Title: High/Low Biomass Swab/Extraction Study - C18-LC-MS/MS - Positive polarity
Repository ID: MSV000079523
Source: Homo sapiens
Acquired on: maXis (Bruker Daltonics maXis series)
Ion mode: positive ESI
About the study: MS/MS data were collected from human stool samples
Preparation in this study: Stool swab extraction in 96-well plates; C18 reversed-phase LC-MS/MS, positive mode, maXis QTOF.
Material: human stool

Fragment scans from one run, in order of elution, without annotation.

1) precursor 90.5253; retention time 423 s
76.5144  527 / 79.0158  1000 / 80.3420  132 / 82.6519  93 / 88.0226  550

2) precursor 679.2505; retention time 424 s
210.1371  97 / 234.0816  95 / 259.1706  95 / 266.1659  106 / 275.2101  130 / 313.2637  95 / 337.1036  912 / 338.1084  145 / 365.1371  1000 / 366.1399  452 / 436.9729  105 / 472.2009  103 / 635.4032  105 / 677.4717  267

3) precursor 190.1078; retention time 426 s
87.0424  436 / 88.0497  461 / 106.0847  289 / 115.1263  397 / 130.0891  577 / 131.0960  385 / 132.0995  301 / 133.0748  192 / 135.0776  205 / 136.9535  378 / 137.0559  321 / 149.1011  461 / 173.1268  224 / 190.1108  1000

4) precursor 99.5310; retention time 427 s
88.0255  944 / 90.5031  1000 / 97.0228  227 / 97.3992  208

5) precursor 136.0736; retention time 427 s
117.9573  885 / 120.0438  1000

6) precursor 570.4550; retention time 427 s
86.0612  277 / 127.1448  241 / 172.1036  254 / 254.0973  317 / 265.1682  322 / 325.2711  438 / 337.1038  451 / 338.1120  326 / 422.7733  250 / 450.7836  281 / 552.6415  263 / 553.4365  357 / 553.5065  263 / 570.4564  1000

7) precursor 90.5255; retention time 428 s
79.0251  133 / 79.1135  172 / 80.0233  477 / 80.0998  336 / 87.0043  336 / 88.0235  1000

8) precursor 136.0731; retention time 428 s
112.0790  1000 / 122.0846  964

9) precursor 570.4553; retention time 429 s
89.0562  380 / 133.0875  453 / 172.0969  505 / 255.0978  490 / 261.1089  302 / 272.2694  349 / 273.1887  370 / 337.1086  781 / 358.1620  292 / 365.1388  401 / 501.2525  396 / 553.4312  526 / 554.4235  318 / 570.4579  1000

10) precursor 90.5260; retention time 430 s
79.0158  927 / 88.0242  1000

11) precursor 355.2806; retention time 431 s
89.0374  186 / 95.0160  177 / 121.0673  194 / 129.0699  194 / 184.1154  209 / 226.1319  186 / 233.0728  180 / 295.2734  191 / 331.0655  238 / 331.2995  548 / 332.3055  194 / 338.3429  365 / 353.3554  272 / 355.2814  1000

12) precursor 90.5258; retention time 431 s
87.0042  538 / 88.0230  1000 / 88.2250  118

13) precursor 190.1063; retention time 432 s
85.8859  34 / 87.0418  993 / 105.0305  291 / 118.0737  358 / 130.0861  406 / 131.0890  392 / 162.0934  263 / 165.8665  291 / 165.9996  122 / 166.1508  236 / 178.0239  372 / 190.1032  1000

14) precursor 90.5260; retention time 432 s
79.0201  172 / 80.8918  28 / 88.0214  1000 / 90.5238  278

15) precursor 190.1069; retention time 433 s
87.0441  505 / 122.0955  598 / 125.0393  140 / 130.0921  1000 / 139.0436  505 / 163.0288  411 / 167.9702  383 / 172.9514  477 / 190.1100  907

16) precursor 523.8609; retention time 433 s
210.1197  295 / 241.2104  300 / 254.0937  290 / 269.0768  320 / 277.8351  380 / 280.2596  305 / 337.1004  1000 / 373.2054  285 / 417.2645  320 / 420.2132  475 / 498.4803  385 / 502.5886  350 / 522.2961  305 / 523.8644  310

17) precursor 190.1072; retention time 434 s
87.0414  482 / 87.0803  187 / 88.0478  266 / 102.0627  360 / 125.9905  367 / 130.0917  317 / 149.0861  281 / 156.0679  381 / 172.0976  353 / 172.9594  381 / 173.0849  396 / 190.1102  1000

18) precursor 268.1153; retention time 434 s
172.1015  371 / 175.0995  346 / 185.1232  403 / 186.1117  1000 / 187.1255  365 / 200.1315  390 / 200.2553  346 / 209.1469  352 / 211.2193  440 / 212.1479  390 / 229.1528  516 / 231.2160  447 / 249.1547  692 / 268.1122  830

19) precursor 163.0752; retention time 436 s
104.9674  527 / 105.0318  1000 / 118.0651  338 / 121.0367  243 / 135.0821  378 / 147.0927  344 / 151.8495  263 / 163.0778  723

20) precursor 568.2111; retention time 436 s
89.0618  182 / 164.9230  172 / 172.0979  254 / 251.1643  137 / 254.0979  212 / 254.1317  132 / 264.1230  137 / 337.1042  1000 / 338.1118  244 / 340.2517  147 / 371.2359  254 / 422.0574  132 / 478.9732  145 / 546.3301  152

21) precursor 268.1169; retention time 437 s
75.0725  310 / 101.1388  315 / 106.9958  250 / 107.9687  315 / 164.1019  277 / 172.0983  375 / 173.1031  413 / 181.0155  315 / 186.1148  826 / 203.1410  326 / 208.0987  293 / 211.0719  283 / 212.1536  321 / 268.1189  1000

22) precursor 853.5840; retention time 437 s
175.0995  154 / 250.9218  164 / 255.0518  120 / 306.9756  133 / 309.1811  148 / 320.8823  128 / 331.2104  128 / 337.1098  122 / 350.8847  130 / 510.9942  135 / 631.6201  128 / 647.1796  143 / 849.6481  125 / 853.5822  1000

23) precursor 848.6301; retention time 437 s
126.0574  274 / 133.0852  257 / 133.1091  363 / 275.0914  285 / 337.2221  262 / 338.1135  257 / 374.2472  318 / 378.3391  257 / 441.1097  291 / 516.9891  307 / 594.2112  302 / 675.9833  285 / 808.0125  257 / 848.6387  1000

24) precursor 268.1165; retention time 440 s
85.1027  399 / 98.9849  758 / 100.0799  340 / 109.0788  346 / 119.0891  412 / 151.1471  320 / 171.1390  340 / 172.0954  327 / 186.1119  1000 / 212.1477  366 / 213.1857  333 / 221.1459  327 / 229.2139  418 / 268.1134  954

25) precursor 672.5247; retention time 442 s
89.0572  213 / 133.0908  259 / 177.1158  230 / 253.1377  216 / 286.3233  273 / 287.0302  216 / 309.1673  213 / 337.1080  319 / 359.6575  188 / 469.3368  305 / 552.4026  188 / 625.1911  220 / 655.4949  259 / 672.5247  1000

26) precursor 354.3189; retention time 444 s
89.0413  204 / 168.1818  207 / 241.0934  226 / 253.1505  201 / 275.2269  177 / 303.3120  207 / 313.2917  238 / 331.3049  1000 / 332.3033  288 / 338.3503  180 / 339.1969  177 / 345.3173  232 / 349.3111  186 / 354.3193  917

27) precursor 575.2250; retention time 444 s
167.0159  216 / 235.0777  294 / 261.1142  792 / 280.2666  204 / 283.1765  220 / 311.1844  243 / 337.1009  1000 / 338.1111  325 / 365.1332  475 / 366.1389  274 / 448.1659  212 / 477.0223  208 / 542.3834  255 / 572.3459  227

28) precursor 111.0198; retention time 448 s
106.0110  1000

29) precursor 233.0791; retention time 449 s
87.0414  145 / 138.9734  145 / 145.9904  190 / 158.0763  118 / 163.0416  91 / 172.0937  384 / 173.0247  172 / 173.1031  106 / 174.1012  124 / 187.0515  139 / 233.0789  1000

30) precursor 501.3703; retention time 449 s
161.0220  160 / 172.0923  140 / 187.1059  130 / 227.1347  125 / 233.0766  148 / 254.1477  206 / 261.1036  132 / 275.1277  125 / 299.2740  163 / 333.2289  148 / 386.3904  135 / 399.1565  158 / 486.1536  125 / 501.3737  1000
